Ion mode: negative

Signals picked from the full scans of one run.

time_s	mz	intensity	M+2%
774	141.869	8.1e0	-
774	199.847	2.3e1	-
775	195.809	1.4e1	-
775	312.169	7.1e0	-
775	150.916	3.0e0	-
775	170.835	3.5e1	-
775	117.929	3.0e1	-
775	486.296	2.2e1	-
775	114.936	1.4e1	-
775	102.952	1.1e1	-
775	206.977	1.1e1	-
776	125.930	1.4e1	-
776	112.992	6.1e0	-
776	118.900	5.1e0	-
777	125.875	2.4e1	-
777	136.899	1.3e1	-
777	174.871	1.0e1	-
777	707.476	1.0e1	-
777	164.846	7.1e0	-
778	162.840	1.7e1	-
778	183.017	8.6e0	-
779	197.810	1.8e1	-
779	679.381	4.1e0	-
779	160.843	1.6e1	-
779	118.898	8.1e0	-
779	157.872	6.5e0	-
779	128.924	4.1e0	-
780	168.840	2.3e1	-
780	208.835	1.0e1	-
781	309.178	2.2e1	-
782	117.928	3.0e1	-
782	197.808	2.0e1	-
782	102.952	1.6e1	-
782	407.260	4.5e0	-
782	195.812	1.9e1	-
782	406.266	8.1e0	-
783	206.977	1.1e1	-
784	199.856	2.3e1	-
784	112.986	1.0e1	-
784	113.928	7.1e0	-
784	114.939	1.3e1	-
785	136.889	2.2e1	-
785	159.870	8.1e0	-
785	518.967	6.1e0	-
785	270.868	6.1e0	-
786	405.274	3.0e1	-
786	114.943	1.4e1	-
787	125.930	2.0e1	-
787	125.873	1.1e1	-
787	153.872	7.1e0	-
788	134.896	3.6e1	-
788	263.174	2.0e1	-
788	101.931	1.2e1	-
788	774.495	4.1e0	-
789	200.865	1.2e1	-
790	137.007	2.4e1	-
790	759.484	3.0e0	-
791	102.954	1.4e1	-
791	134.898	3.2e1	-
791	163.867	1.0e1	-
791	207.839	6.1e0	-
791	188.865	3.0e0	-
792	127.876	7.1e0	-
793	170.838	2.7e1	-
793	165.864	6.1e0	-
793	828.423	3.0e0	-
793	265.148	9.9e0	-
793	153.871	7.1e0	-
794	134.895	3.6e1	-
794	195.818	1.6e1	-
794	206.979	1.1e1	-
794	123.906	8.1e0	-
795	312.168	6.9e0	-
795	683.486	6.1e0	-
796	160.843	1.4e1	-
796	707.469	8.1e0	-
796	117.931	3.1e1	-
796	210.826	8.1e0	-
797	405.275	2.8e1	-
797	197.806	1.9e1	-
797	195.812	1.5e1	-
797	159.873	8.1e0	-
797	178.971	8.1e0	-
797	206.975	1.1e1	-
797	293.189	9.4e0	-
797	741.472	8.1e0	-
798	172.832	2.7e1	-
798	114.937	1.4e1	-
798	144.925	1.4e1	-
798	145.935	6.1e0	-
799	112.986	1.1e1	-
800	101.931	1.5e1	-
800	339.201	7.1e0	-
800	182.891	4.1e0	-
800	170.835	3.2e1	-
800	199.858	1.7e1	-
800	114.940	1.2e1	-
800	176.837	6.1e0	-
800	119.911	4.1e0	-
801	117.927	3.2e1	-
801	136.892	2.1e1	-
801	182.864	7.5e0	-
801	137.010	2.8e1	-
801	200.860	1.0e1	-
801	113.923	6.2e0	-
802	117.930	3.2e1	-
802	705.454	1.2e1	-
803	172.838	3.4e1	-
803	125.929	2.3e1	-
803	168.841	2.0e1	-
803	101.936	1.2e1	-
803	405.275	3.4e1	-
804	161.866	1.2e1	-
805	144.922	1.7e1	-
806	164.840	7.1e0	-
806	142.940	6.1e0	-
806	104.927	3.0e0	-
807	210.830	7.9e0	-
807	681.447	6.2e0	-
807	163.863	6.1e0	-
807	465.342	5.1e0	-
807	325.185	2.3e1	-
808	162.983	7.1e0	-
808	128.935	6.1e0	-
808	117.927	3.5e1	-
808	160.846	1.6e1	-
808	174.858	1.3e1	-
809	137.011	2.5e1	-
810	136.891	1.8e1	-
810	134.897	3.7e1	-
810	102.947	1.3e1	-
810	103.921	4.1e0	-
811	146.934	1.1e1	-
812	174.830	2.1e1	-
813	113.932	9.8e0	-
813	170.836	3.9e1	-
813	201.851	6.1e0	-
814	162.846	1.3e1	-
814	134.894	3.7e1	-
814	118.933	1.2e1	-
815	713.159	1.0e1	-
815	112.988	1.7e1	-
816	168.837	2.5e1	-
816	125.930	1.7e1	-
816	127.870	8.1e0	-
816	162.981	8.1e0	-
816	162.841	1.3e1	-
816	159.871	9.1e0	-
817	199.856	2.6e1	-
817	197.808	1.7e1	-
817	429.808	5.1e0	-
818	161.865	8.6e0	-
818	195.815	1.0e1	-
818	205.841	3.0e0	-
819	197.811	2.1e1	-
819	125.876	1.1e1	-
819	195.861	7.7e0	-
820	705.456	2.1e1	-
820	144.923	1.3e1	-
820	457.819	8.1e0	-
820	172.834	3.0e1	-
820	183.011	7.1e0	-
821	127.879	5.1e0	-
821	311.168	1.0e1	-
821	135.890	4.1e0	-
822	518.969	6.1e0	-
822	155.869	4.1e0	-
822	486.290	1.5e1	-
822	169.902	6.1e0	-
823	102.952	8.1e0	-
823	144.929	1.4e1	-
823	395.261	4.1e0	-
824	113.930	9.1e0	-
824	681.446	7.2e0	-
824	418.800	5.1e0	-
824	270.871	4.1e0	-
825	713.186	1.1e1	-
825	339.209	8.1e0	-
825	134.894	3.5e1	-
825	137.008	2.8e1	-
825	160.844	1.0e1	-
826	199.858	2.3e1	-
826	125.928	2.0e1	-
826	112.990	1.1e1	-
826	141.926	5.1e0	-
826	750.522	3.0e0	-
826	114.940	1.6e1	-
826	178.865	7.1e0	-
827	114.935	1.5e1	-
827	118.929	1.2e1	-
827	174.831	1.2e1	-
827	162.986	8.1e0	-
827	109.941	4.1e0	-
827	137.013	2.8e1	-
828	136.892	2.3e1	-
828	172.837	2.7e1	-
828	136.897	2.0e1	-
829	172.874	8.1e0	-
829	174.828	1.3e1	-
829	123.907	5.1e0	-
830	270.878	6.1e0	-
830	705.461	2.1e1	-
830	146.915	6.4e0	-
831	199.854	3.5e1	-
831	117.929	3.5e1	-
831	137.010	2.6e1	-
831	129.940	4.1e0	-
832	707.460	1.0e1	-
832	706.453	7.1e0	-
832	125.931	1.8e1	-
832	707.475	1.4e1	-
832	112.986	1.2e1	-
832	217.885	4.7e0	-
832	644.611	3.0e0	-
833	170.837	3.7e1	-
833	200.856	2.0e1	-
833	153.879	6.7e0	-
833	264.167	3.0e0	-
834	101.934	1.6e1	-
835	405.269	3.5e1	-
835	272.800	7.1e0	-
836	709.483	8.1e0	-
836	486.282	1.2e1	-
836	316.878	4.1e0	-
837	171.833	3.0e0	-
837	118.933	1.3e1	-
837	174.871	1.2e1	-
837	184.867	8.1e0	-
837	797.426	3.0e0	-
838	132.876	4.1e0	-
838	195.810	8.2e0	-
840	125.927	1.9e1	-
840	705.447	1.6e1	-
840	163.865	8.1e0	-
841	710.491	7.1e0	-
841	197.855	9.1e0	-
842	683.476	8.8e0	-
842	405.277	3.4e1	-
843	125.933	2.0e1	-
843	321.226	1.1e1	-
843	157.934	7.1e0	-
843	114.936	1.6e1	-
843	648.607	3.0e0	-
844	132.917	5.1e0	-
844	101.932	1.6e1	-
844	421.232	7.1e0	-
845	102.941	2.0e1	-
845	201.852	8.7e0	-
845	128.931	6.1e0	-
845	306.749	5.1e0	-
846	168.837	1.9e1	-
846	713.175	1.3e1	-
846	180.857	8.1e0	-
846	1018.365	6.1e0	-
846	705.454	2.3e1	-
846	129.941	4.4e0	-
847	114.941	1.7e1	-
847	187.850	3.0e0	-
847	208.831	1.3e1	-
847	118.930	1.2e1	-
848	218.828	4.1e0	-
848	144.928	1.5e1	-
848	195.815	1.3e1	-
848	127.870	6.1e0	-
849	172.832	2.5e1	-
849	159.866	6.9e0	-
849	170.835	3.2e1	-
849	293.191	1.9e1	-
849	197.813	1.4e1	-
849	184.860	7.1e0	-
850	197.855	1.0e1	-
850	145.932	9.1e0	-
850	123.904	1.0e1	-
850	406.283	8.1e0	-
850	189.850	6.2e0	-
850	791.600	4.1e0	-
851	182.863	9.5e0	-
851	494.125	4.1e0	-
851	168.837	2.7e1	-
852	485.290	3.4e1	-
852	429.283	6.1e0	-
852	129.932	4.1e0	-
852	159.875	8.1e0	-
852	113.926	7.1e0	-
853	200.856	2.4e1	-
853	136.891	2.2e1	-
853	707.458	1.8e1	-
853	174.862	1.8e1	-
853	162.990	3.0e0	-
854	125.929	3.3e1	-
854	112.988	1.6e1	-
856	112.985	1.5e1	-
856	135.894	1.0e1	-
856	316.871	6.6e0	-
856	144.928	2.0e1	-
857	113.930	1.4e1	-
858	137.007	1.7e1	-
858	652.594	3.0e0	-
858	174.836	1.3e1	-
859	114.939	2.2e1	-
860	325.190	4.7e1	-
860	708.474	5.1e0	-
860	102.931	1.1e1	-
861	187.851	5.1e0	-
861	709.496	8.1e0	-
862	118.931	1.4e1	-
862	101.939	1.4e1	-
862	406.278	8.1e0	-
863	144.923	2.2e1	-
863	421.229	1.7e1	-
863	174.829	1.5e1	-
864	201.863	8.1e0	-
864	325.183	3.6e1	-
864	293.180	1.6e1	-
864	132.921	8.2e0	-
865	172.832	3.5e1	-
866	172.837	3.1e1	-
868	200.862	2.4e1	-
868	112.987	1.2e1	-
869	137.007	1.6e1	-
869	170.837	2.4e1	-
870	117.928	4.6e1	-
870	200.857	2.2e1	-
870	120.900	5.7e0	-
871	135.895	7.1e0	-
871	485.276	2.6e1	-
872	114.937	1.8e1	-
872	208.829	1.5e1	-
872	443.308	7.1e0	-
873	485.292	3.1e1	-
873	113.928	1.9e1	-
873	705.468	1.8e1	-
873	197.812	7.3e0	-
874	102.941	1.6e1	-
874	118.933	1.5e1	-
874	136.890	2.4e1	-
874	118.899	9.5e0	-
875	101.934	2.4e1	-
875	293.190	2.0e1	-
875	168.844	1.7e1	-
876	170.835	2.7e1	-
876	114.933	1.7e1	-
876	683.461	1.0e1	-
876	397.221	7.1e0	-
877	406.276	1.3e1	-
877	655.431	2.8e1	-
877	172.838	2.6e1	-
878	325.189	4.6e1	-
878	705.463	3.0e1	-
878	137.014	1.8e1	-
878	274.789	1.1e1	-
879	174.868	2.8e1	-
879	144.926	2.7e1	-
879	112.985	1.7e1	-
879	153.876	7.1e0	-
879	117.927	4.2e1	-
879	681.299	2.4e1	-
879	201.858	1.0e1	-
880	741.483	1.1e1	-
880	492.102	5.1e0	-
881	339.206	6.1e0	-
881	457.320	6.1e0	-
881	174.863	2.2e1	-
881	197.855	1.3e1	-
881	299.251	5.1e0	-
881	653.522	4.1e0	-
882	218.827	8.1e0	-
882	327.194	5.1e0	-
882	705.454	2.8e1	-
883	485.287	2.9e1	-
883	713.167	1.7e1	-
883	102.937	2.1e1	-
883	708.467	1.1e1	-
883	270.862	6.1e0	-
884	172.834	2.1e1	-
884	293.184	1.8e1	-
884	168.842	1.7e1	-
885	132.871	8.6e0	-
886	144.923	2.7e1	-
886	174.868	1.9e1	-
886	136.894	2.9e1	-
886	170.835	2.5e1	-
886	118.905	1.1e1	-
886	102.932	1.1e1	-
887	713.192	1.3e1	-
887	683.490	1.3e1	-
887	912.382	5.1e0	-
887	494.092	4.1e0	-
887	293.179	2.1e1	-
888	714.203	1.2e1	-
889	112.983	2.0e1	-
889	123.904	1.1e1	-
890	208.827	1.2e1	-
891	136.892	3.3e1	-
891	197.861	1.1e1	-
891	175.868	5.1e0	-
891	514.711	4.7e0	-
892	705.447	3.4e1	-
892	706.467	1.2e1	-
893	406.279	1.8e1	-
